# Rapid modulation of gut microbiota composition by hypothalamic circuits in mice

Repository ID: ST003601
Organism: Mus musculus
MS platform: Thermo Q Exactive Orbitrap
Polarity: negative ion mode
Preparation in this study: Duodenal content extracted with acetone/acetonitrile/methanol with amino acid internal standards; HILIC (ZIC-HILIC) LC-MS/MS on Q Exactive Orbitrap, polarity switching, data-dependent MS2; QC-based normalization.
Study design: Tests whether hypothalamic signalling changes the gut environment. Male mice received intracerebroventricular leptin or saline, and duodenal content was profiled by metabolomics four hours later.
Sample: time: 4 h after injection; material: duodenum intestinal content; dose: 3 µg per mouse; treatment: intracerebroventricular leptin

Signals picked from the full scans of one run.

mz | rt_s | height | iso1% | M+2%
144.047 | 1595 | 4.4e4 | - | -
124.042 | 1595 | 4.0e4 | - | -
319.827 | 1595 | 3.1e4 | - | -
259.816 | 1598 | 3.3e5 | - | -
143.866 | 1598 | 2.4e5 | - | -
315.834 | 1598 | 1.9e5 | - | -
83.026 | 1598 | 1.5e5 | - | -
256.822 | 1598 | 7.6e4 | - | -
258.819 | 1598 | 6.5e4 | - | -
253.827 | 1598 | 6.4e4 | - | -
245.902 | 1598 | 3.4e4 | - | -
400.279 | 1598 | 3.2e4 | - | -
229.087 | 1598 | 2.7e4 | - | -
166.893 | 1598 | 2.6e4 | - | -
132.869 | 1601 | 6.1e5 | - | -
141.869 | 1601 | 3.9e5 | - | -
166.834 | 1601 | 1.5e5 | - | -
94.012 | 1601 | 5.9e4 | - | -
152.997 | 1601 | 4.2e4 | - | -
304.236 | 1601 | 4.1e4 | - | -
183.056 | 1601 | 3.6e4 | - | -
165.057 | 1601 | 3.3e4 | - | -
144.979 | 1601 | 2.9e4 | - | -
182.981 | 1604 | 1.6e5 | - | -
222.830 | 1604 | 6.7e4 | - | -
183.005 | 1604 | 5.8e4 | - | -
140.011 | 1604 | 3.9e4 | - | -
113.056 | 1604 | 3.2e4 | - | -
124.956 | 1604 | 2.7e4 | - | -
228.903 | 1607 | 4.3e4 | - | -
134.051 | 1607 | 3.5e4 | - | -
401.899 | 1611 | 1.2e5 | - | -
172.959 | 1611 | 1.0e5 | - | -
349.858 | 1611 | 5.3e4 | - | -
144.993 | 1611 | 4.7e4 | - | -
159.846 | 1611 | 4.1e4 | - | -
185.094 | 1611 | 3.5e4 | - | -
186.865 | 1614 | 1.1e5 | - | -
317.831 | 1614 | 1.1e5 | - | -
282.841 | 1614 | 6.3e4 | - | -
242.900 | 1614 | 3.0e4 | - | -
116.930 | 1617 | 2.1e5 | - | -
189.932 | 1617 | 1.0e5 | - | -
236.954 | 1617 | 6.2e4 | - | -
221.843 | 1617 | 6.2e4 | - | -
146.925 | 1617 | 4.0e4 | - | -
120.902 | 1617 | 3.4e4 | - | -
243.062 | 1617 | 2.5e4 | - | -
170.872 | 1620 | 1.3e5 | - | -
187.873 | 1620 | 6.6e4 | - | -
132.068 | 1620 | 4.6e4 | - | -
115.041 | 1620 | 4.0e4 | - | -
139.874 | 1620 | 3.8e4 | - | -
163.041 | 1620 | 3.7e4 | - | -
160.880 | 1620 | 2.7e4 | - | -
132.031 | 1623 | 7.7e4 | - | -
316.910 | 1623 | 5.2e4 | - | -
265.912 | 1623 | 4.0e4 | - | -
325.238 | 1623 | 3.2e4 | - | -
160.042 | 1623 | 2.7e4 | - | -
91.028 | 1627 | 2.8e5 | - | -
159.973 | 1627 | 9.2e4 | - | -
291.899 | 1627 | 8.2e4 | - | -
91.991 | 1627 | 7.7e4 | - | -
224.828 | 1627 | 7.0e4 | - | -
173.058 | 1627 | 6.0e4 | - | -
184.074 | 1627 | 4.2e4 | - | -
299.919 | 1627 | 4.1e4 | - | -
204.932 | 1627 | 3.6e4 | - | -
176.844 | 1627 | 3.5e4 | - | -
125.001 | 1627 | 3.4e4 | - | -
299.931 | 1627 | 3.3e4 | - | -
68.996 | 1630 | 6.2e5 | - | -
157.977 | 1630 | 1.9e5 | - | -
63.993 | 1630 | 9.7e4 | - | -
255.922 | 1630 | 3.6e4 | - | -
181.948 | 1633 | 8.9e4 | - | -
272.912 | 1633 | 6.0e4 | - | -
486.876 | 1633 | 5.2e4 | - | -
154.929 | 1633 | 5.0e4 | - | -
184.895 | 1633 | 4.0e4 | - | -
157.972 | 1633 | 3.5e4 | - | -
68.995 | 1636 | 4.6e5 | - | -
90.980 | 1636 | 2.1e5 | - | -
210.932 | 1636 | 9.9e4 | - | -
92.011 | 1636 | 8.2e4 | - | -
191.863 | 1636 | 5.0e4 | - | -
467.301 | 1636 | 4.9e4 | - | -
320.842 | 1636 | 4.7e4 | - | -
237.951 | 1636 | 3.8e4 | - | -
174.042 | 1636 | 3.7e4 | - | -
295.228 | 1636 | 2.4e4 | - | -
235.954 | 1639 | 3.8e5 | - | -
158.848 | 1639 | 3.1e5 | - | -
208.935 | 1639 | 2.0e5 | - | -
209.935 | 1639 | 5.8e4 | - | -
187.935 | 1639 | 5.7e4 | - | -
365.832 | 1639 | 4.2e4 | - | -
214.892 | 1639 | 4.0e4 | - | -
432.838 | 1639 | 4.0e4 | - | -
193.855 | 1639 | 3.6e4 | - | -
459.857 | 1639 | 3.6e4 | - | -
295.820 | 1639 | 3.4e4 | - | -
136.993 | 1639 | 2.4e4 | - | -
187.872 | 1643 | 7.3e4 | - | -
376.877 | 1643 | 3.9e4 | - | -
182.923 | 1643 | 3.9e4 | - | -
163.930 | 1643 | 3.8e4 | - | -
155.047 | 1643 | 3.8e4 | - | -
339.200 | 1643 | 3.3e4 | - | -
218.877 | 1646 | 1.9e5 | - | -
232.046 | 1646 | 3.6e4 | - | -
162.057 | 1646 | 2.7e4 | - | -
117.057 | 1649 | 4.1e4 | - | -
188.859 | 1649 | 3.3e4 | - | -
91.028 | 1652 | 3.0e5 | - | -
374.880 | 1652 | 1.2e5 | - | -
229.938 | 1652 | 5.2e4 | - | -
130.994 | 1652 | 4.5e4 | - | -
119.950 | 1652 | 3.5e4 | - | -
305.876 | 1655 | 1.0e5 | - | -
390.854 | 1655 | 7.2e4 | - | -
185.057 | 1655 | 4.2e4 | - | -
269.088 | 1655 | 3.6e4 | - | -
182.998 | 1659 | 2.1e5 | - | -
126.882 | 1659 | 6.9e4 | - | -
92.035 | 1659 | 4.5e4 | - | -
172.942 | 1659 | 3.8e4 | - | -
138.861 | 1659 | 3.5e4 | - | -
124.956 | 1659 | 2.9e4 | - | -
145.951 | 1662 | 7.8e4 | - | -
125.874 | 1662 | 6.3e4 | - | -
262.937 | 1662 | 4.7e4 | - | -
73.030 | 1662 | 4.3e4 | - | -
163.041 | 1662 | 2.7e4 | - | -
284.838 | 1662 | 2.7e4 | - | -
368.281 | 1662 | 2.5e4 | - | -
90.981 | 1665 | 3.2e5 | - | -
187.943 | 1665 | 8.0e4 | - | -
96.923 | 1665 | 3.3e4 | - | -
61.975 | 1665 | 3.1e4 | - | -
74.025 | 1665 | 2.6e4 | - | -
262.883 | 1668 | 1.4e5 | - | -
347.861 | 1668 | 9.1e4 | - | -
417.873 | 1668 | 6.4e4 | - | -
147.971 | 1668 | 5.0e4 | - | -
280.854 | 1668 | 4.5e4 | - | -
120.902 | 1668 | 4.3e4 | - | -
231.944 | 1672 | 7.3e5 | - | -
316.921 | 1672 | 2.9e5 | - | -
289.902 | 1672 | 2.3e5 | - | -
303.083 | 1672 | 1.8e5 | - | -
332.895 | 1672 | 1.2e5 | - | -
147.964 | 1672 | 1.1e5 | - | -
264.880 | 1672 | 9.7e4 | - | -
183.005 | 1672 | 7.9e4 | - | -
363.835 | 1672 | 6.3e4 | - | -
220.927 | 1672 | 4.7e4 | - | -
307.873 | 1672 | 4.3e4 | - | -
139.016 | 1672 | 3.9e4 | - | -
156.068 | 1672 | 3.8e4 | - | -
143.073 | 1672 | 3.3e4 | - | -
170.058 | 1672 | 2.6e4 | - | -
182.983 | 1675 | 3.0e5 | - | -
91.028 | 1675 | 2.1e5 | - | -
148.971 | 1675 | 1.7e5 | - | -
163.841 | 1675 | 1.3e5 | - | -
322.839 | 1675 | 6.1e4 | - | -
94.012 | 1675 | 4.1e4 | - | -
113.026 | 1675 | 4.0e4 | - | -
101.025 | 1675 | 3.7e4 | - | -
222.896 | 1675 | 3.6e4 | - | -
226.120 | 1675 | 3.6e4 | - | -
253.827 | 1678 | 5.8e4 | - | -
327.095 | 1678 | 4.3e4 | - | -
144.047 | 1678 | 3.6e4 | - | -
130.994 | 1678 | 2.7e4 | - | -
147.006 | 1678 | 2.5e4 | - | -
91.021 | 1681 | 6.4e4 | - | -
146.962 | 1681 | 5.7e4 | - | -
213.911 | 1681 | 3.7e4 | - | -
91.020 | 1684 | 5.7e4 | - | -
182.924 | 1684 | 4.2e4 | - | -
132.068 | 1688 | 4.6e4 | - | -
376.877 | 1688 | 3.8e4 | - | -
173.058 | 1688 | 3.5e4 | - | -
282.841 | 1688 | 3.3e4 | - | -
153.901 | 1688 | 2.9e4 | - | -
255.822 | 1691 | 8.9e5 | - | -
257.819 | 1691 | 8.1e5 | - | -
248.922 | 1691 | 7.0e5 | - | -
182.981 | 1691 | 2.4e5 | - | -
187.099 | 1691 | 5.4e4 | - | -
246.927 | 1691 | 5.1e4 | - | -
191.863 | 1691 | 4.0e4 | - | -
261.813 | 1691 | 4.0e4 | - | -
209.920 | 1691 | 3.3e4 | - | -
219.015 | 1691 | 2.9e4 | - | -
90.982 | 1694 | 2.0e5 | - | -
232.932 | 1694 | 7.9e4 | - | -
187.873 | 1694 | 3.5e4 | - | -
239.905 | 1694 | 3.5e4 | - | -
115.041 | 1694 | 3.4e4 | - | -
117.930 | 1694 | 2.9e4 | - | -
123.063 | 1697 | 3.0e4 | - | -
68.996 | 1700 | 7.5e5 | - | -
139.874 | 1700 | 2.7e4 | - | -
178.027 | 1700 | 2.5e4 | - | -
453.305 | 1703 | 6.5e4 | - | -
338.813 | 1703 | 3.0e4 | - | -
266.925 | 1703 | 3.0e4 | - | -
129.938 | 1703 | 2.8e4 | - | -
214.954 | 1703 | 2.5e4 | - | -
336.816 | 1707 | 3.5e4 | - | -
66.010 | 1710 | 2.6e5 | - | -
90.981 | 1710 | 2.6e5 | - | -
249.922 | 1710 | 9.1e4 | - | -
195.964 | 1710 | 3.0e4 | - | -
216.881 | 1713 | 8.8e4 | - | -
237.862 | 1713 | 7.0e4 | - | -
90.984 | 1713 | 3.8e4 | - | -
159.846 | 1716 | 7.2e4 | - | -
193.880 | 1716 | 5.7e4 | - | -
202.930 | 1716 | 4.8e4 | - | -
100.005 | 1716 | 4.3e4 | - | -
119.036 | 1716 | 3.2e4 | - | -
112.017 | 1716 | 2.5e4 | - | -
206.922 | 1720 | 1.6e5 | - | -
183.057 | 1720 | 5.7e4 | - | -
325.239 | 1720 | 4.0e4 | - | -
117.057 | 1720 | 3.3e4 | - | -
229.088 | 1720 | 3.1e4 | - | -
62.001 | 1720 | 3.1e4 | - | -
410.162 | 1720 | 2.5e4 | - | -
68.996 | 1723 | 8.3e5 | - | -
71.014 | 1723 | 2.5e5 | - | -
91.028 | 1723 | 2.4e5 | - | -
146.973 | 1723 | 8.4e4 | - | -
278.857 | 1723 | 5.7e4 | - | -
90.992 | 1723 | 5.1e4 | - | -
164.840 | 1723 | 4.7e4 | - | -
280.854 | 1723 | 4.2e4 | - | -
172.099 | 1723 | 3.1e4 | - | -
177.914 | 1726 | 2.8e4 | - | -
182.982 | 1729 | 3.7e5 | - | -
63.993 | 1729 | 1.3e5 | - | -
182.977 | 1729 | 1.2e5 | - | -
304.236 | 1729 | 4.9e4 | - | -
207.838 | 1729 | 4.1e4 | - | -
191.930 | 1729 | 4.0e4 | - | -
161.915 | 1729 | 3.1e4 | - | -
365.832 | 1729 | 2.4e4 | - | -
90.981 | 1732 | 2.4e5 | - | -
191.020 | 1732 | 4.5e4 | - | -
201.803 | 1732 | 4.3e4 | - | -
138.972 | 1732 | 3.3e4 | - | -
295.820 | 1732 | 3.3e4 | - | -
255.029 | 1732 | 3.1e4 | - | -
154.000 | 1732 | 2.7e4 | - | -
450.286 | 1735 | 4.5e4 | - | -
226.065 | 1735 | 3.3e4 | - | -
229.004 | 1742 | 1.5e5 | - | -
185.057 | 1742 | 3.8e4 | - | -
178.027 | 1742 | 3.1e4 | - | -
117.930 | 1742 | 2.7e4 | - | -
94.012 | 1745 | 4.1e4 | - | -
156.006 | 1748 | 1.1e5 | - | -
113.026 | 1748 | 3.0e4 | - | -
228.011 | 1748 | 2.5e4 | - | -
144.047 | 1751 | 4.2e4 | - | -
185.094 | 1751 | 4.0e4 | - | -
101.025 | 1751 | 3.0e4 | - | -
180.067 | 1751 | 2.9e4 | - | -
66.010 | 1755 | 3.3e5 | - | -
119.950 | 1755 | 4.3e4 | - | -
182.961 | 1755 | 2.8e4 | - | -
182.998 | 1758 | 2.9e5 | - | -
91.028 | 1758 | 2.3e5 | - | -
229.006 | 1758 | 2.0e5 | - | -
101.982 | 1758 | 3.5e4 | - | -
325.239 | 1758 | 3.4e4 | - | -
219.015 | 1758 | 3.3e4 | - | -
91.030 | 1758 | 2.9e4 | - | -
120.022 | 1761 | 2.9e4 | - | -
173.966 | 1764 | 8.9e4 | - | -
182.922 | 1764 | 6.8e4 | - | -
127.053 | 1764 | 4.0e4 | - | -
233.930 | 1764 | 2.5e4 | - | -
91.027 | 1767 | 1.8e5 | - | -
159.966 | 1767 | 9.3e4 | - | -
228.979 | 1767 | 7.2e4 | - | -
146.961 | 1767 | 6.8e4 | - | -
390.854 | 1767 | 3.4e4 | - | -
168.031 | 1767 | 2.4e4 | - | -
201.125 | 1771 | 4.1e4 | - | -
191.930 | 1771 | 3.9e4 | - | -
135.021 | 1771 | 3.8e4 | - | -
61.975 | 1771 | 3.1e4 | - | -
183.010 | 1771 | 2.7e4 | - | -
132.993 | 1774 | 7.4e5 | - | -
182.982 | 1774 | 4.3e5 | - | -
183.005 | 1774 | 1.1e5 | - | -
157.013 | 1774 | 7.4e4 | - | -
162.057 | 1774 | 3.0e4 | - | -
236.005 | 1774 | 3.0e4 | - | -
182.982 | 1777 | 3.4e5 | - | -
182.976 | 1777 | 7.6e4 | - | -
91.017 | 1777 | 5.8e4 | - | -
255.233 | 1777 | 2.9e4 | - | -
295.228 | 1777 | 2.9e4 | - | -
99.927 | 1777 | 2.6e4 | - | -
297.113 | 1777 | 2.5e4 | - | -
132.869 | 1780 | 6.2e5 | - | -
112.983 | 1780 | 6.1e4 | - | -
279.961 | 1780 | 3.0e4 | - | -
124.042 | 1780 | 2.9e4 | - | -
191.108 | 1780 | 2.8e4 | - | -
211.036 | 1787 | 2.7e4 | - | -
91.002 | 1790 | 6.7e5 | - | -
82.972 | 1790 | 4.1e5 | - | -
197.023 | 1790 | 2.8e4 | - | -
185.896 | 1790 | 2.5e4 | - | -
332.916 | 1793 | 2.6e4 | - | -
90.981 | 1796 | 2.1e5 | - | -
91.028 | 1800 | 1.4e5 | - | -
142.925 | 1800 | 3.5e4 | - | -
186.043 | 1800 | 3.4e4 | - | -
182.970 | 1800 | 3.2e4 | - | -
148.030 | 1800 | 2.9e4 | - | -
133.997 | 1800 | 2.8e4 | - | -
83.026 | 1803 | 4.2e5 | - | -
182.998 | 1803 | 3.3e5 | - | -
183.057 | 1803 | 6.5e4 | - | -
293.177 | 1803 | 4.2e4 | - | -
150.002 | 1803 | 3.9e4 | - | -
119.036 | 1803 | 3.4e4 | - | -
135.052 | 1803 | 2.7e4 | - | -
125.026 | 1803 | 2.5e4 | - | -
92.035 | 1803 | 2.4e4 | - | -
91.012 | 1806 | 4.7e4 | - | -
90.980 | 1813 | 1.4e5 | - | -
182.922 | 1813 | 6.6e4 | - | -
162.844 | 1813 | 3.0e4 | - | -
98.026 | 1813 | 2.7e4 | - | -
112.983 | 1816 | 5.6e4 | - | -
255.233 | 1816 | 2.4e4 | - | -
140.011 | 1819 | 6.9e4 | - | -
194.990 | 1819 | 2.7e4 | - | -
91.001 | 1822 | 6.5e5 | - | -
66.010 | 1822 | 4.3e5 | - | -
229.088 | 1822 | 4.7e4 | - | -
132.993 | 1825 | 7.7e5 | - | -
183.005 | 1825 | 1.4e5 | - | -
210.843 | 1825 | 3.2e4 | - | -
168.031 | 1825 | 2.9e4 | - | -
120.929 | 1825 | 2.7e4 | - | -
158.992 | 1825 | 2.6e4 | - | -
167.047 | 1825 | 2.6e4 | - | -
128.930 | 1825 | 2.4e4 | - | -
228.979 | 1829 | 8.3e4 | - | -
91.991 | 1829 | 4.8e4 | - | -
293.179 | 1829 | 3.7e4 | - | -
92.011 | 1829 | 3.7e4 | - | -
228.904 | 1829 | 3.5e4 | - | -
177.042 | 1829 | 3.3e4 | - | -
68.014 | 1829 | 3.0e4 | - | -
84.029 | 1829 | 2.6e4 | - | -
145.925 | 1829 | 2.5e4 | - | -
164.892 | 1829 | 2.4e4 | - | -
190.974 | 1829 | 2.4e4 | - | -
182.981 | 1835 | 3.8e5 | - | -
146.973 | 1835 | 4.4e4 | - | -
742.540 | 1838 | 2.7e4 | - | -
154.929 | 1838 | 2.7e4 | - | -
90.987 | 1838 | 2.5e4 | - | -
161.915 | 1838 | 2.5e4 | - | -
132.869 | 1842 | 7.3e5 | - | -
117.021 | 1842 | 6.1e5 | - | -
99.927 | 1842 | 3.5e4 | - | -
91.023 | 1842 | 3.1e4 | - | -
514.284 | 1842 | 2.8e4 | - | -
154.920 | 1842 | 2.6e4 | - | -
172.099 | 1842 | 2.6e4 | - | -
162.057 | 1842 | 2.5e4 | - | -
169.015 | 1842 | 2.5e4 | - | -
83.026 | 1845 | 4.5e5 | - | -
112.983 | 1845 | 5.9e4 | - | -
174.965 | 1845 | 2.7e4 | - | -
208.986 | 1845 | 2.6e4 | - | -
186.043 | 1845 | 2.4e4 | - | -
90.990 | 1851 | 3.3e4 | - | -
137.000 | 1855 | 5.7e4 | - | -
82.972 | 1861 | 4.7e5 | - | -
112.897 | 1861 | 3.7e4 | - | -
185.023 | 1861 | 3.4e4 | - | -
91.028 | 1864 | 1.5e5 | - | -
140.987 | 1864 | 5.8e4 | - | -
199.038 | 1864 | 2.5e4 | - | -
90.980 | 1868 | 1.2e5 | - | -
182.921 | 1868 | 6.2e4 | - | -
